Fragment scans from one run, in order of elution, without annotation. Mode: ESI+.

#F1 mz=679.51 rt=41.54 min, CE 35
209.09:41 326.32:30 336.38:37 435.47:86 542.99:79 544.10:45 551.13:35 552.35:30 557.15:64 558.25:30 562.73:36 565.18:128 566.06:65 578.92:25 582.78:38 585.00:123 585.99:41 616.26:25 617.12:25 619.09:28 619.95:72 620.98:57 626.07:25 632.92:62 634.92:83 635.76:33 637.24:31 640.94:50 643.01:121 643.82:61 651.58:34 658.48:30 659.22:62 660.36:120 661.34:999 662.38:66

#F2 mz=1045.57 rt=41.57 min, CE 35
452.34:41 455.34:34 503.32:52 521.26:70 538.78:41 590.29:66 635.82:35 698.34:72 740.91:33 741.66:76 758.53:212 784.73:36 810.52:39 827.56:108 828.56:35 930.81:67 932.16:47 964.45:34 980.04:42 997.74:53 998.66:54 999.51:54 1000.82:76 1001.75:279 1009.44:179 1010.62:121 1011.40:33 1013.83:52 1015.53:451 1018.22:65 1024.91:43 1025.76:71 1026.80:261 1027.61:999 1028.54:363 1030.49:63

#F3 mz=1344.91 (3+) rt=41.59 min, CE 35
817.58:234 841.43:551 890.81:201 1011.71:204 1056.73:217 1068.57:418 1099.92:403 1143.71:253 1163.23:378 1172.11:999 1292.68:334 1294.25:544 1299.22:237 1312.31:311 1314.27:416 1321.17:217 1324.80:686 1326.88:880 1327.70:488 1328.80:297 1330.80:202 1411.50:223 1432.62:210 1446.58:202 1465.29:205 1468.22:373 1511.58:292 1596.63:321 1633.75:294 1642.12:339 1655.22:301 1667.82:313 1672.41:267 1690.69:518 1727.50:367 1729.35:287

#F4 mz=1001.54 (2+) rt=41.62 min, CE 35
685.34:206 702.09:179 758.48:306 828.87:138 829.79:999 837.37:200 845.60:352 886.70:395 887.85:178 932.51:789 933.68:315 935.37:189 943.82:753 944.61:600 954.68:133 962.80:147 964.87:189 965.99:169 969.37:252 970.63:134 973.20:141 977.35:135 980.33:235 982.59:679 983.51:599 984.50:384 985.70:129 986.50:148 1045.61:836 1046.64:350 1070.63:227 1157.48:166 1187.69:869 1188.77:286 1202.85:159 1300.65:256

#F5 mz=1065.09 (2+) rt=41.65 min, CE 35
657.97:98 740.65:55 758.54:271 770.36:57 815.50:57 836.72:584 845.59:183 932.57:321 933.40:57 935.75:56 942.80:237 951.16:999 987.48:57 1026.07:64 1026.80:61 1028.27:127 1029.52:60 1033.22:105 1034.31:150 1035.47:58 1037.18:54 1039.35:73 1043.74:77 1044.72:61 1045.69:528 1046.83:471 1047.70:466 1050.19:68 1084.48:152 1197.62:155 1201.71:392 1202.88:107 1284.89:67 1314.94:212 1315.98:65 1353.75:106

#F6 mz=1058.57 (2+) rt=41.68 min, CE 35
758.47:262 829.55:400 830.32:401 846.60:198 928.23:151 932.46:523 933.68:233 936.00:299 943.99:856 944.84:528 976.94:157 985.50:190 1001.25:206 1009.08:167 1012.16:204 1022.17:151 1025.35:241 1026.01:265 1027.83:339 1036.40:349 1038.07:253 1039.44:999 1040.42:888 1041.21:580 1041.87:165 1043.29:277 1045.50:640 1046.45:248 1121.47:180 1187.31:244 1188.01:419 1188.84:338 1300.77:279 1301.81:270 1413.69:172 1545.27:258

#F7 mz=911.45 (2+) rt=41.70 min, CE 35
332.28:140 739.45:78 746.05:177 774.76:114 775.83:144 781.72:91 796.74:135 810.45:161 817.17:96 829.62:83 830.82:77 846.46:83 847.26:94 851.68:158 857.15:149 864.55:109 866.63:165 867.80:88 874.58:96 875.30:178 878.41:108 879.44:174 880.27:89 887.38:132 889.23:95 891.10:241 892.92:999 893.67:577 894.64:171 896.18:117 1083.55:130 1167.72:79 1280.67:157 1490.71:630 1491.79:129 1561.81:167

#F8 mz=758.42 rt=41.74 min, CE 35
359.20:52 479.60:53 480.30:59 489.39:43 549.52:44 566.40:60 572.19:41 584.51:40 590.65:40 622.09:71 623.12:43 627.31:64 636.09:42 643.76:130 661.69:68 663.94:107 664.85:74 670.58:72 680.35:47 694.91:56 695.98:39 698.37:215 705.49:52 712.06:89 713.43:43 714.32:299 720.07:47 721.89:229 722.82:54 724.46:52 728.56:69 730.34:52 738.11:110 739.27:148 740.27:999 741.38:499

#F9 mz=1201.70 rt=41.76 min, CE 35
601.91:79 695.44:64 723.47:51 758.49:130 809.46:51 826.37:184 827.24:63 837.11:135 932.54:179 939.90:63 940.71:103 951.51:212 1009.63:159 1027.62:103 1045.51:279 1070.47:56 1093.83:57 1123.66:101 1124.65:54 1141.08:92 1141.81:286 1148.16:59 1149.02:56 1157.70:270 1160.04:56 1164.96:52 1166.00:92 1166.73:179 1170.00:94 1171.62:199 1175.12:117 1178.90:59 1182.43:128 1183.64:999 1184.72:355 1185.96:90

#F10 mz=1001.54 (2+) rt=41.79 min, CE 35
587.38:103 594.25:99 685.12:109 758.50:336 759.54:182 820.97:147 829.87:999 845.50:327 887.71:119 914.51:122 932.53:809 933.63:345 934.83:124 935.58:112 944.13:758 944.88:564 956.34:116 957.64:118 964.72:112 965.71:151 969.88:135 970.77:126 983.17:279 983.86:242 984.71:408 986.76:180 1045.66:567 1046.72:222 1070.57:235 1071.58:126 1157.73:125 1187.73:515 1188.82:306 1300.88:266 1301.90:102 1415.12:132

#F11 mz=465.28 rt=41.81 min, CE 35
239.09:52 308.75:21 319.23:32 328.62:30 334.39:22 336.37:28 342.95:21 351.03:21 352.19:120 362.18:58 364.51:22 367.24:18 369.01:24 371.05:50 380.17:154 385.07:18 388.57:22 390.65:22 391.47:19 392.80:18 406.15:28 407.21:32 419.18:97 420.11:26 421.03:161 422.19:29 423.97:29 428.23:18 429.04:72 437.28:439 445.01:90 446.33:109 447.12:999 448.11:105 463.49:19 464.90:63

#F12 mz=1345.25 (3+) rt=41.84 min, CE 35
841.48:385 1011.56:166 1068.62:445 1069.65:227 1100.40:485 1143.55:188 1163.42:162 1172.26:533 1241.96:160 1242.67:142 1250.95:244 1294.22:335 1323.34:166 1325.01:440 1327.41:999 1328.50:325 1330.97:209 1432.49:209 1433.93:163 1447.11:140 1468.26:315 1483.52:291 1502.95:223 1511.81:719 1512.82:207 1587.89:214 1596.99:218 1599.49:145 1625.13:183 1633.96:185 1642.45:140 1685.96:341 1691.60:230 1730.25:354 1817.74:152 1831.54:163

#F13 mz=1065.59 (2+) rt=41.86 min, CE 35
758.48:275 759.34:95 780.15:204 827.49:245 836.74:999 837.66:155 845.41:316 846.44:95 894.34:113 932.50:624 933.63:356 942.86:297 950.98:724 951.73:810 1022.52:130 1028.87:111 1034.15:169 1039.04:147 1042.06:102 1044.37:106 1045.69:650 1046.70:508 1047.47:724 1048.32:166 1084.68:156 1085.60:118 1197.88:324 1198.84:113 1201.78:597 1202.76:459 1203.74:91 1284.90:111 1314.95:169 1315.97:174 1336.74:103 1427.91:91

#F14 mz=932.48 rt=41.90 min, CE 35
521.28:123 590.46:54 698.40:140 723.08:66 731.78:53 741.55:176 758.53:101 791.53:53 796.03:115 809.87:72 817.82:187 827.49:54 837.92:62 845.54:57 853.54:68 860.06:68 867.49:86 872.81:56 878.68:69 884.48:150 885.79:113 887.80:116 888.61:333 893.75:101 896.01:202 896.77:86 897.55:122 898.64:74 900.10:74 902.41:487 911.50:68 912.47:53 913.86:554 914.64:999 915.62:464 922.69:68

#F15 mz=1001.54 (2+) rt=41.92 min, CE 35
572.16:92 651.18:85 685.21:88 702.19:152 758.50:260 759.64:120 773.70:186 798.34:85 821.03:126 829.79:999 830.68:112 845.58:347 846.56:86 932.50:620 933.45:260 935.08:109 935.91:76 944.00:461 944.66:622 945.41:109 955.65:101 961.91:86 975.28:83 983.53:422 984.43:285 985.20:79 987.15:99 1045.72:599 1046.75:261 1070.66:154 1157.54:87 1187.78:565 1188.84:414 1300.82:160 1301.83:98 1413.81:95

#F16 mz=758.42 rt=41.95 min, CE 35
359.30:67 383.21:64 462.17:100 480.37:114 549.33:60 566.35:60 584.43:60 621.64:99 622.82:73 627.43:103 636.18:83 643.92:215 645.19:88 661.44:69 663.71:178 664.88:117 673.06:77 680.44:96 694.79:79 696.69:70 697.56:78 698.61:281 701.00:63 711.92:118 712.96:74 714.38:460 721.74:250 722.75:205 723.57:98 724.43:59 728.50:82 737.85:159 739.08:157 739.86:669 740.59:999 741.40:720

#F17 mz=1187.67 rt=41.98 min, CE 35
698.76:48 758.48:97 812.36:86 845.48:68 926.62:106 1012.73:58 1013.59:92 1028.64:47 1030.30:91 1031.72:217 1045.60:50 1065.66:60 1091.05:54 1109.67:60 1110.68:67 1121.34:56 1123.74:123 1125.91:47 1127.25:318 1127.95:129 1135.60:47 1137.34:87 1139.77:126 1140.82:52 1143.56:354 1151.77:101 1152.72:167 1153.79:52 1155.72:57 1157.12:168 1157.85:234 1160.52:49 1165.63:134 1168.69:112 1169.71:999 1170.83:428

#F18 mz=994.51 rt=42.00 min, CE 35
486.29:55 530.35:79 642.47:78 739.67:63 756.51:57 768.36:89 830.52:57 858.26:75 862.26:60 863.47:54 879.14:66 879.95:94 880.67:62 881.62:166 908.44:126 931.23:56 932.27:112 933.36:169 947.62:89 948.63:140 949.89:154 950.70:143 954.23:52 957.75:137 958.60:215 959.57:186 963.06:52 966.53:529 971.92:89 972.82:138 975.64:496 976.56:999 977.55:815 978.68:121 979.63:136 982.19:92

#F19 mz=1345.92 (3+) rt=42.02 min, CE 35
784.61:322 841.43:279 1011.31:239 1056.53:243 1068.51:207 1163.40:213 1171.88:232 1172.95:248 1247.53:285 1250.94:201 1258.07:261 1294.33:387 1301.44:247 1312.94:179 1319.10:265 1320.88:154 1321.84:285 1324.33:199 1325.19:489 1327.40:999 1328.83:203 1331.28:261 1432.63:160 1446.57:288 1468.50:457 1483.81:163 1511.99:390 1520.36:153 1642.54:216 1686.19:205 1690.69:304 1718.14:172 1727.52:267 1728.62:167 1730.07:424 1813.67:197

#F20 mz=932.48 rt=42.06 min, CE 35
521.02:43 573.55:31 680.45:47 698.29:34 741.35:133 758.45:125 795.95:45 809.77:44 817.74:71 823.09:29 827.80:29 838.46:37 867.77:46 868.70:49 869.83:42 872.52:39 875.15:30 878.93:41 884.58:84 885.91:74 888.51:201 890.53:31 894.07:35 895.63:61 896.55:150 897.65:92 898.44:30 902.46:296 904.54:60 907.95:38 908.97:33 912.00:35 913.20:73 914.37:999 915.66:246 916.85:39

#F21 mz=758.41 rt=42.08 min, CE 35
480.25:50 497.30:39 548.25:33 549.44:43 566.29:70 567.20:63 584.40:47 602.63:34 623.06:40 635.87:43 643.35:31 644.07:66 661.99:48 663.43:60 664.21:49 665.04:78 680.32:44 681.52:31 689.01:34 694.03:36 696.58:31 698.41:92 699.13:42 711.97:71 712.92:49 713.93:80 714.69:150 721.81:126 722.67:94 737.34:45 738.08:61 739.29:167 740.23:999 741.52:384 748.76:39 758.03:32

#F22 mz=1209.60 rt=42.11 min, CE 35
727.49:32 728.56:20 745.22:54 746.47:31 823.44:29 882.29:22 927.52:23 933.42:22 937.54:24 1062.45:25 1078.56:26 1095.74:25 1096.78:29 1108.72:37 1109.64:34 1123.07:26 1123.77:24 1130.48:20 1138.50:28 1147.65:47 1148.73:61 1149.62:54 1163.89:21 1164.99:82 1165.81:273 1166.71:280 1173.74:113 1174.76:117 1175.58:81 1177.94:77 1181.61:119 1182.72:99 1190.88:144 1191.67:648 1192.64:999 1193.69:240

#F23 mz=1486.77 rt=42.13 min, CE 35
1054.54:56 1118.66:32 1395.71:17 1405.17:38 1405.93:50 1422.79:999 1468.89:43 1469.91:47

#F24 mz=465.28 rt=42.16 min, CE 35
178.22:29 211.13:29 239.18:43 251.01:15 319.19:22 329.07:17 336.30:17 342.97:26 351.10:29 352.31:79 362.24:98 370.92:62 372.09:19 380.13:120 389.30:14 392.24:14 392.97:16 401.58:16 403.31:14 404.32:16 407.00:32 409.26:14 419.17:107 420.34:32 421.13:133 422.05:50 423.94:31 428.92:62 430.00:22 433.20:14 434.98:20 437.28:424 438.39:19 445.04:78 447.07:999 448.19:97

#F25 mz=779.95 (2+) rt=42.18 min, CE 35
480.39:214 514.33:398 551.27:158 601.38:330 602.01:139 627.41:248 648.63:133 658.28:360 664.27:169 665.19:208 666.10:416 714.35:110 721.01:109 734.64:151 735.49:110 741.27:110 743.61:173 744.34:126 747.67:176 751.48:249 752.46:149 755.38:115 756.48:111 758.28:347 759.59:195 761.06:999 761.90:865 762.56:650 763.38:287 771.25:326 845.39:186 932.59:701 933.66:171 1045.61:580 1046.73:227 1201.70:138

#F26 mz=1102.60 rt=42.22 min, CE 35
357.33:124 367.19:142 413.28:211 429.12:183 446.31:457 482.20:158 496.19:250 498.26:129 526.33:386 542.24:129 544.35:320 559.47:286 594.65:175 595.29:151 610.56:149 611.37:219 639.21:266 657.35:330 710.32:381 726.12:293 728.21:312 742.44:124 744.37:320 759.54:999 825.06:160 829.46:134 839.39:738 843.37:199 857.30:736 874.63:183 938.38:286 956.50:376 987.57:740 1083.63:184 1084.58:610 1085.69:612

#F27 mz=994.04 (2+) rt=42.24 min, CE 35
498.39:90 515.36:503 602.48:239 784.59:82 802.35:73 805.98:68 812.03:88 820.84:115 841.00:129 845.05:80 853.65:102 862.42:236 871.32:263 901.24:207 910.06:676 919.01:944 919.71:65 928.08:696 949.22:94 958.53:310 966.56:166 972.03:77 972.86:76 975.33:285 976.18:579 976.89:265 977.64:166 1185.53:302 1298.79:301 1385.66:742 1411.75:80 1436.76:92 1454.88:582 1472.24:204 1472.89:999 1640.80:196

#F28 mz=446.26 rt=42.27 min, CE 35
129.08:49 130.14:20 147.04:99 173.18:16 183.16:46 201.09:89 228.24:122 229.17:36 246.23:999 255.14:13 299.99:21 324.69:21 325.29:12 343.15:10 351.95:35 353.08:19 357.26:11 375.34:20 383.07:11 386.86:15 400.18:15 402.03:41 403.06:48 404.95:26 410.16:42 411.10:23 418.12:26 419.03:22 426.16:17 427.02:20 427.99:269 429.02:101 437.18:12 446.09:21

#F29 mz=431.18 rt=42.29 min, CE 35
184.89:24 201.25:87 203.00:596 228.45:20 229.14:63 283.16:20 298.01:48 315.62:29 316.27:79 317.09:64 326.05:57 336.94:60 341.07:31 342.16:50 343.03:56 344.19:61 345.20:79 346.19:16 370.94:16 372.13:23 385.12:26 386.31:48 387.04:91 388.03:26 390.09:29 392.96:23 394.37:35 395.08:69 396.22:25 402.40:45 403.25:53 411.09:59 412.44:414 413.19:999 414.08:96 430.94:75

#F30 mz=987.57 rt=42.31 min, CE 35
356.83:80 413.06:104 429.28:77 446.20:117 481.69:82 495.97:189 500.19:109 559.29:119 595.09:124 609.24:90 611.51:100 627.50:77 629.09:150 697.40:74 710.17:243 724.32:86 742.41:80 759.40:999 823.49:107 841.41:88 851.02:128 865.07:110 872.92:134 915.15:79 923.24:91 929.11:70 929.99:78 940.91:82 950.66:156 951.47:113 958.48:117 959.50:79 966.69:171 968.82:578 969.62:634 970.43:77

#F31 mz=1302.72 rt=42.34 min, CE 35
446.00:80 544.34:71 594.98:140 596.84:78 611.43:80 708.31:248 726.45:94 759.37:372 795.26:87 821.28:97 857.49:80 910.36:124 926.27:80 987.47:158 989.36:72 1040.84:112 1057.44:167 1102.75:213 1129.49:87 1138.50:96 1156.43:79 1173.63:72 1223.97:75 1237.63:115 1241.46:122 1253.59:76 1257.56:193 1262.49:83 1265.49:131 1266.74:114 1267.85:89 1271.28:156 1272.72:79 1275.19:75 1283.70:755 1284.78:999

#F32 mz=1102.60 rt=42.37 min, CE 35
411.20:135 412.72:141 446.26:327 482.14:136 496.33:171 526.13:213 544.28:273 559.31:286 594.80:221 611.25:198 615.22:153 629.31:130 657.37:307 708.13:142 710.15:164 724.36:178 726.28:222 728.39:313 744.26:211 759.58:836 825.26:241 839.55:302 843.54:226 857.47:569 874.56:179 938.47:277 955.90:132 956.57:238 987.54:766 1065.42:188 1066.29:187 1075.55:183 1083.61:277 1084.56:999 1085.53:691 1087.94:151

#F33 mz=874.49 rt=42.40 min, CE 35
298.13:159 315.66:106 429.27:116 446.38:201 498.35:93 516.15:107 540.14:85 597.25:83 601.42:138 611.27:312 612.24:91 615.50:92 629.29:207 683.29:104 737.93:100 742.93:86 759.54:854 760.60:136 766.72:101 777.88:87 780.94:120 782.99:100 811.14:100 816.24:107 828.21:264 830.32:220 837.28:149 838.03:268 838.72:92 843.69:84 846.80:83 852.59:87 855.79:773 856.61:999 857.71:192 859.88:112

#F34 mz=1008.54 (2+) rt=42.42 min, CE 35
601.38:77 602.01:55 714.60:77 758.49:208 780.19:116 827.35:64 828.20:69 836.78:685 845.49:135 893.92:101 932.54:470 933.67:140 941.99:89 942.70:109 943.62:92 951.30:999 971.44:469 972.39:130 976.04:80 977.02:118 977.84:71 987.10:95 988.19:65 989.82:313 990.85:314 991.53:198 993.68:72 1045.61:455 1046.50:92 1084.52:205 1085.63:59 1171.57:71 1201.80:458 1202.86:155 1314.82:138 1428.00:67

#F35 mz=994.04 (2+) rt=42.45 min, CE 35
515.38:288 602.36:138 829.47:85 844.39:93 853.71:195 862.49:269 871.39:168 879.76:174 880.49:85 881.57:124 900.90:83 910.03:237 910.68:97 918.98:595 928.09:442 932.64:120 935.59:86 945.56:102 947.73:103 949.50:97 950.54:179 958.36:284 959.50:91 962.73:93 963.53:84 966.70:259 971.63:108 973.83:155 975.73:999 976.54:736 977.53:545 1185.75:147 1298.73:254 1385.69:620 1454.68:300 1472.80:656

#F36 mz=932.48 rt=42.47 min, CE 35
480.23:43 521.01:84 539.29:49 590.23:46 698.26:54 741.51:76 747.96:41 758.38:84 796.04:66 809.69:51 817.79:97 827.66:74 838.69:52 845.49:53 867.68:70 870.70:55 872.49:78 883.09:41 884.30:130 885.70:66 888.00:90 888.77:174 895.51:54 896.37:138 897.53:123 899.37:50 901.43:41 902.54:241 908.48:62 910.33:55 911.81:44 912.79:48 913.67:376 914.58:999 915.59:202 917.51:48

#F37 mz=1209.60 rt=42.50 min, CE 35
701.40:51 823.52:60 858.56:36 924.99:49 937.52:54 939.50:48 977.77:29 994.52:44 1046.80:55 1053.48:34 1078.10:28 1078.83:30 1094.77:36 1098.92:47 1108.67:60 1123.14:60 1131.46:35 1137.14:51 1147.47:48 1148.72:72 1164.66:83 1165.67:539 1173.63:58 1174.71:165 1176.66:41 1177.89:44 1179.02:44 1181.14:64 1181.86:160 1185.58:34 1186.69:38 1187.89:29 1189.25:61 1190.90:260 1191.63:999 1192.62:434

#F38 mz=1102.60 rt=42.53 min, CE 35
413.19:341 473.30:236 478.18:228 482.46:226 496.26:178 526.24:247 528.41:212 542.21:178 544.12:581 559.49:409 597.23:231 657.27:440 710.09:588 727.84:241 728.64:273 744.04:256 759.37:999 760.00:331 821.23:242 839.50:559 841.50:176 843.54:217 857.08:590 857.76:179 874.61:181 938.35:268 956.13:328 987.65:807 1017.64:256 1055.07:184 1069.24:259 1082.82:218 1083.78:821 1084.74:549 1085.64:675 1087.43:233

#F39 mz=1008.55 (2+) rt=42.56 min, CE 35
658.04:72 685.35:69 714.50:80 758.40:240 780.19:100 827.94:75 836.75:651 845.47:165 846.47:60 893.91:112 932.46:583 933.68:101 941.99:86 942.82:204 943.72:130 951.33:999 969.78:95 971.49:394 972.55:210 976.02:97 985.95:67 989.84:287 990.84:304 991.74:130 993.34:116 1045.65:406 1046.73:100 1084.66:105 1085.70:90 1171.70:87 1201.73:449 1202.81:208 1240.56:67 1314.84:111 1315.76:67 1428.18:65

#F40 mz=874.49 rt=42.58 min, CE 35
367.14:105 429.06:104 516.34:103 559.45:102 584.39:106 597.41:81 611.26:216 629.12:260 700.53:82 710.38:104 737.80:113 743.67:93 759.62:464 760.33:105 772.97:90 780.85:134 786.51:102 814.74:115 815.78:83 822.24:88 827.58:120 828.63:81 829.58:97 832.12:83 835.73:85 836.96:84 837.77:176 838.69:126 839.81:79 846.85:82 850.95:103 852.19:88 853.96:158 855.76:999 856.65:929 857.58:126

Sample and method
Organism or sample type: Homo sapiens
MS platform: Thermo LTQ XL
This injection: material: sweat; method: gel loaded with 175ug_Peptide; treatment: exercise on treadmill; fraction: gel slice 12; chromatography: Reversed phase; Easy-Spray PepMap 50µm x 150µm, 100Å, 2µm
Title: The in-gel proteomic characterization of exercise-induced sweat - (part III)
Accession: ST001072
